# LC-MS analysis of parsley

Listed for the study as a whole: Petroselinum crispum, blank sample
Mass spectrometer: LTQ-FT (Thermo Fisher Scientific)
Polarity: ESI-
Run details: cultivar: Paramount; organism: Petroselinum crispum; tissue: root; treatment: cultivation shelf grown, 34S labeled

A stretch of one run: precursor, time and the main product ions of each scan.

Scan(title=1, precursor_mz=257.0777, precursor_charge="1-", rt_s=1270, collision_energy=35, mz_values=[127.9153], intensity_values=[100])

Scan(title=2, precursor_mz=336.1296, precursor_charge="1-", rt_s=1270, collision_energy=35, mz_values=[128.1053, 128.9010, 173.0185, 193.2219, 199.0771, 239.1044, 254.0016, 264.7330, 277.1292, 293.0229, 294.1751, 301.0026, 309.2816, 309.9225, 318.1913, 319.2283], intensity_values=[20, 20, 6, 4, 3, 8, 100, 7, 31, 96, 3, 2, 7, 10, 4, 7])

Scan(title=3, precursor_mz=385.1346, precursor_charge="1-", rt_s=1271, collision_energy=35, mz_values=[339.1848], intensity_values=[100])

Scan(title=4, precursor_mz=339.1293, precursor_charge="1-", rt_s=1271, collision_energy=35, mz_values=[100.9472, 160.9964, 207.0901], intensity_values=[2, 8, 100])

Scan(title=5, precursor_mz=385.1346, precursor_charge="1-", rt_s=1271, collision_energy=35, mz_values=[298.0773, 340.1715], intensity_values=[4, 100])

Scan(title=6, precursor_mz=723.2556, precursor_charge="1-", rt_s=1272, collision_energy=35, mz_values=[383.2438, 485.5357, 575.2294, 703.4504], intensity_values=[100, 4, 2, 49])

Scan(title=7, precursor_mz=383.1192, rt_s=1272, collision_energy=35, mz_values=[112.9350, 128.8918, 130.9314, 142.9990, 156.9734, 161.0077, 175.0449, 201.0857, 207.1415, 246.8635, 251.0023, 265.1683, 294.1044, 295.1669, 296.1328, 303.1459, 305.2579, 306.0983, 307.1531, 321.2336, 323.1997, 337.3274, 339.1251, 347.2141, 365.2106], intensity_values=[54, 8, 4, 4, 20, 6, 41, 2, 100, 7, 2, 10, 2, 17, 2, 4, 2, 4, 4, 29, 59, 2, 22, 9, 87])

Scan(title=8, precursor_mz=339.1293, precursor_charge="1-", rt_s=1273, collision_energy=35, mz_values=[100.9728, 161.0306, 207.0338], intensity_values=[2, 8, 100])

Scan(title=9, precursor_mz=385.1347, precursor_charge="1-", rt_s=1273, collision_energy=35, mz_values=[298.0239, 339.1997, 340.1775], intensity_values=[4, 9, 100])

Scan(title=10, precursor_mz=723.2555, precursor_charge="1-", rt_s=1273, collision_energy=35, mz_values=[383.2908, 426.1877, 457.2740, 472.9429, 513.2684, 515.1732, 531.3830, 591.2454, 703.3710], intensity_values=[100, 3, 4, 4, 3, 4, 5, 3, 59])

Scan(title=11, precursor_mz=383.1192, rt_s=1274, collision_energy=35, mz_values=[112.9877, 116.8978, 129.1659, 141.0709, 143.1219, 146.9495, 157.1085, 158.9513, 161.0709, 175.0450, 207.1261, 246.9987, 265.0920, 295.0501, 296.1013, 303.2750, 307.3246, 321.2065, 323.2207, 337.1961, 339.0647, 339.9762, 341.2523, 365.1558], intensity_values=[45, 4, 7, 3, 6, 4, 16, 8, 11, 41, 74, 7, 9, 36, 4, 3, 2, 11, 62, 8, 27, 12, 6, 100])

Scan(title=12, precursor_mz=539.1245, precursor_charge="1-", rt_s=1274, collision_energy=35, mz_values=[198.9507, 199.8966, 201.0488, 237.0355, 351.0005, 364.3701, 419.2791, 425.3284, 523.1022], intensity_values=[100, 6, 3, 4, 6, 4, 3, 3, 5])

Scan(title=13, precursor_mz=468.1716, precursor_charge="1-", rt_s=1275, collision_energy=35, mz_values=[339.2796], intensity_values=[100])

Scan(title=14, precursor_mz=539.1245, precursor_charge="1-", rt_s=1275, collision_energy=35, mz_values=[154.8251, 198.9746, 348.9492, 352.8651, 394.1827, 410.0605, 478.4560, 493.0436, 495.3937], intensity_values=[6, 100, 6, 3, 4, 2, 2, 6, 9])

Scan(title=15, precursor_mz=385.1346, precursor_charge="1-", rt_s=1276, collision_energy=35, mz_values=[298.0198, 339.1731, 340.2052], intensity_values=[5, 11, 100])

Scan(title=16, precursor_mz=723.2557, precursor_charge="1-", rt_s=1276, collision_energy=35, mz_values=[336.9736, 383.1887, 515.4251, 523.0732, 591.3906, 593.8757, 703.4753], intensity_values=[4, 100, 2, 3, 2, 2, 62])

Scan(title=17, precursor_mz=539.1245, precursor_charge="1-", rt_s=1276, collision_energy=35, mz_values=[155.1173, 157.0209, 199.0260, 199.9153, 201.1406, 273.2368, 323.0610, 341.2220, 349.8680, 383.0986, 394.9485, 461.3594, 466.9380, 523.0182], intensity_values=[14, 4, 100, 2, 5, 4, 3, 2, 6, 2, 3, 3, 3, 6])

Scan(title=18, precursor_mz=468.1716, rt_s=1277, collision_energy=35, mz_values=[339.1795], intensity_values=[100])

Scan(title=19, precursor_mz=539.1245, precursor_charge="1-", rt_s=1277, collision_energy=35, mz_values=[155.0561, 199.0352, 349.3727, 387.9226, 493.1801, 494.9825, 501.3494, 503.2592, 521.3033], intensity_values=[15, 100, 3, 7, 9, 7, 6, 8, 6])

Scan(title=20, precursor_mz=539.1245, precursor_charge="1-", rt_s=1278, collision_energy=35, mz_values=[155.1215, 198.9818, 292.9749, 312.1947, 341.0621, 398.3938], intensity_values=[4, 100, 9, 4, 3, 2])

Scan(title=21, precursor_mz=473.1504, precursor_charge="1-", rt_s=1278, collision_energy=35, mz_values=[133.0719, 228.1148, 229.2805, 271.0572, 325.3175, 341.2666, 343.2046, 344.3452, 377.1281, 380.9610, 383.1285, 387.1110, 391.2274, 410.2794, 419.0769, 426.6962, 427.3016, 428.8563, 436.3058, 437.1076, 453.3031, 455.2051], intensity_values=[13, 9, 6, 8, 11, 20, 100, 44, 31, 6, 65, 18, 4, 24, 5, 21, 13, 32, 9, 36, 96, 42])

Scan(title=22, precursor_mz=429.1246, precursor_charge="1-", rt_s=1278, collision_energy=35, mz_values=[159.0275, 190.9049, 199.1218, 236.9775, 267.2288, 285.8756, 330.9379, 340.3699, 341.1850, 349.2256, 383.2816, 384.8867, 393.2211, 409.2982, 410.1388, 411.1714], intensity_values=[17, 43, 25, 56, 19, 6, 8, 15, 6, 11, 100, 46, 25, 9, 32, 32])

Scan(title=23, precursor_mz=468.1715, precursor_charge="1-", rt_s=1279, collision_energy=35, mz_values=[339.2517], intensity_values=[100])

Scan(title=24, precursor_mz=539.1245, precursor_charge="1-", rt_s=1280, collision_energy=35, mz_values=[154.9068, 198.9732, 410.0946, 457.3055, 461.4069, 493.3130, 521.2704], intensity_values=[8, 100, 9, 6, 7, 11, 3])

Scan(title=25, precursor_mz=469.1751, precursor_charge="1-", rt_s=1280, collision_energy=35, mz_values=[204.0739, 326.3071, 339.1215, 340.2509, 376.8113, 394.9042, 438.2381, 451.3403], intensity_values=[4, 4, 100, 50, 3, 3, 8, 5])

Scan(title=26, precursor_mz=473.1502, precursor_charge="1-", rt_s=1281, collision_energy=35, mz_values=[133.1670, 237.1265, 269.2566, 312.2155, 341.1052, 343.1898, 344.1086, 357.2469, 380.8036, 383.1966, 387.2884, 408.2450, 410.1082, 427.1107, 430.2817, 437.3889, 438.0761, 453.3615, 454.0584, 455.1226, 455.8022], intensity_values=[7, 13, 6, 11, 21, 63, 4, 6, 5, 15, 12, 45, 8, 7, 6, 42, 12, 100, 10, 58, 20])

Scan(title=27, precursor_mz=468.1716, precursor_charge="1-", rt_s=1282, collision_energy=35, mz_values=[249.0982, 275.1182, 339.1434, 340.0652, 364.8312, 381.2895, 422.6815, 425.2422], intensity_values=[3, 4, 100, 15, 5, 2, 3, 8])

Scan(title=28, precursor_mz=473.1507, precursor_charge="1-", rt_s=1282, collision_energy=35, mz_values=[199.0505, 199.8176, 204.9538, 268.8775, 311.0779, 341.2614, 342.2916, 343.2791, 344.1842, 383.2559, 386.2892, 389.0872, 402.2755, 409.0541, 427.1026, 453.2186, 455.3779], intensity_values=[6, 7, 5, 5, 8, 21, 43, 40, 10, 53, 6, 8, 4, 21, 62, 100, 62])

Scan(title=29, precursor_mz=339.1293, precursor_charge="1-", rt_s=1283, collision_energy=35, mz_values=[113.0260, 161.0901, 207.0936, 208.0436], intensity_values=[2, 7, 100, 17])

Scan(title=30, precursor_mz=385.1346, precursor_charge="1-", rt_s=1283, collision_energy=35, mz_values=[339.2831, 340.3321, 341.1972], intensity_values=[5, 19, 100])

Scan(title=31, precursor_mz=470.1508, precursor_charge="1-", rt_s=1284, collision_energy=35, mz_values=[339.2264, 340.1733, 341.2098, 384.9648], intensity_values=[9, 17, 100, 3])

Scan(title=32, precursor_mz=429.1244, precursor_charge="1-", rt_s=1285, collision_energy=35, mz_values=[191.0104, 198.8716, 229.0515, 237.0418, 254.1397, 328.0060, 339.3199, 340.2969, 341.3118, 381.3790, 383.1638, 384.8098, 393.2263, 411.1101], intensity_values=[19, 12, 3, 26, 3, 3, 92, 3, 34, 3, 100, 9, 4, 5])

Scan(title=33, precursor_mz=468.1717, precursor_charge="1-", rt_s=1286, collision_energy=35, mz_values=[339.2084, 341.0694, 381.1475, 385.3199, 422.8289, 423.9644], intensity_values=[7, 100, 3, 2, 4, 5])

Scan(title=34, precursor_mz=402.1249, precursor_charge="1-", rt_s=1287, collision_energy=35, mz_values=[256.2711, 286.1072, 311.0346, 340.1044, 356.0945, 357.9859, 384.3985], intensity_values=[13, 13, 61, 31, 100, 27, 15])

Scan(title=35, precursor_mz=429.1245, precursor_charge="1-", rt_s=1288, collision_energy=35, mz_values=[173.0685, 191.1045, 236.9883, 271.0457, 297.0661, 300.0862, 308.2743, 325.1930, 331.1429, 339.2373, 341.2373, 370.3898, 383.2018, 384.9881], intensity_values=[6, 11, 19, 5, 3, 3, 2, 2, 4, 100, 15, 3, 83, 3])

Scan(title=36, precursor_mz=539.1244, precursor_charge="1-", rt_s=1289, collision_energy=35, mz_values=[155.9665, 198.9983, 199.9679, 272.9338, 274.3019, 340.2755, 406.1931, 409.2944, 411.2341, 414.0953, 432.2360, 447.2419, 448.1287, 472.4317, 494.4744, 496.1072, 503.3934, 522.2120, 523.3882], intensity_values=[10, 100, 57, 4, 2, 4, 2, 18, 6, 5, 3, 4, 8, 4, 11, 21, 16, 16, 9])

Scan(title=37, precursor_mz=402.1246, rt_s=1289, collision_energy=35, mz_values=[139.1218, 246.7747, 305.8687, 313.9347, 314.9869, 355.2238, 356.0416, 358.2160, 358.9191, 374.9785, 384.1252], intensity_values=[26, 20, 28, 14, 9, 7, 100, 58, 14, 10, 17])

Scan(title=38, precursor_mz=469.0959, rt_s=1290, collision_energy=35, mz_values=[339.2397, 340.2670, 376.0948, 423.0023, 424.7829, 450.9190], intensity_values=[100, 6, 2, 3, 4, 2])

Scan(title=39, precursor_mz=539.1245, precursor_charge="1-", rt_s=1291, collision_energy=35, mz_values=[154.8111, 199.0684, 200.0508, 255.0381, 325.1416, 377.2421, 394.0080, 409.2213, 411.3593, 450.4719, 458.0483, 459.4449, 466.2802, 472.3585, 478.5306, 479.1456, 494.2327, 496.5582, 501.4798, 508.3713, 521.3817, 522.3890], intensity_values=[13, 74, 100, 10, 5, 6, 37, 19, 44, 5, 22, 12, 3, 9, 7, 9, 9, 13, 9, 8, 4, 8])

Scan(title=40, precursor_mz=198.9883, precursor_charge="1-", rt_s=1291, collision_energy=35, mz_values=[154.9281], intensity_values=[100])
